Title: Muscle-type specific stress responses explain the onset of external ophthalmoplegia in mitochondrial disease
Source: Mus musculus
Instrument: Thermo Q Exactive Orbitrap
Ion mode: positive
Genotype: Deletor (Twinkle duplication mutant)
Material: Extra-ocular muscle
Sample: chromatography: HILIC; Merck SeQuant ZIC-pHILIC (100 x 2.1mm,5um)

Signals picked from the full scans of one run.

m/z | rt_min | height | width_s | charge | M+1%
134.081 | 4.43 | 1.3e7 | 12 | 1 | 6
170.081 | 4.43 | 2.2e6 | 12 | 1 | 10
104.071 | 4.66 | 2.6e6 | 7 | - | -
220.118 | 4.68 | 1.1e8 | 16 | 1 | 10
212.095 | 4.68 | 1.3e7 | 89 | - | -
251.160 | 4.68 | 8.3e6 | 18 | 1 | 12
202.107 | 4.68 | 6.6e6 | 15 | 1 | 9
184.097 | 4.68 | 3.7e6 | 16 | 1 | 10
242.100 | 4.68 | 3.6e6 | 18 | 1 | 10
202.122 | 4.68 | 2.4e6 | 5 | - | -
190.107 | 4.68 | 2.3e6 | 51 | 1 | 7
232.154 | 4.84 | 3.3e7 | 20 | 1 | 11
138.128 | 4.88 | 7.0e6 | 15 | 1 | 9
150.113 | 4.88 | 4.0e6 | 14 | - | -
304.300 | 4.91 | 7.1e6 | 36 | 1 | 23
74.096 | 4.91 | 6.3e6 | 36 | - | -
83.060 | 4.95 | 3.9e6 | 18 | - | -
69.045 | 4.97 | 2.6e6 | 12 | - | -
144.138 | 5.01 | 2.6e6 | 12 | - | -
182.102 | 5.11 | 4.1e6 | 28 | 1 | 6
165.076 | 5.13 | 2.9e6 | 28 | - | -
74.096 | 5.23 | 4.2e6 | 8 | - | -
479.192 | 5.25 | 2.8e6 | 26 | 1 | 23
268.104 | 5.26 | 3.3e8 | 21 | 1 | 11
138.128 | 5.26 | 1.1e7 | 8 | - | -
269.101 | 5.26 | 4.3e6 | 21 | - | -
83.060 | 5.26 | 2.6e6 | 12 | - | -
144.138 | 5.28 | 1.0e7 | 16 | 1 | 10
258.170 | 5.42 | 6.8e6 | 23 | - | -
74.096 | 5.44 | 8.8e6 | 27 | - | -
83.060 | 5.44 | 4.9e6 | 6 | - | -
104.071 | 5.44 | 4.3e6 | 29 | - | -
114.066 | 5.44 | 2.9e6 | 6 | - | -
317.100 | 5.44 | 2.9e6 | 16 | 1 | 11
82.053 | 5.44 | 2.6e6 | 22 | - | -
83.060 | 5.48 | 2.5e6 | 12 | - | -
144.138 | 5.52 | 2.2e6 | 9 | - | -
136.062 | 5.58 | 5.1e7 | 19 | 1 | 6
83.060 | 5.73 | 2.5e6 | 7 | - | -
230.248 | 5.75 | 6.4e6 | 26 | 1 | 15
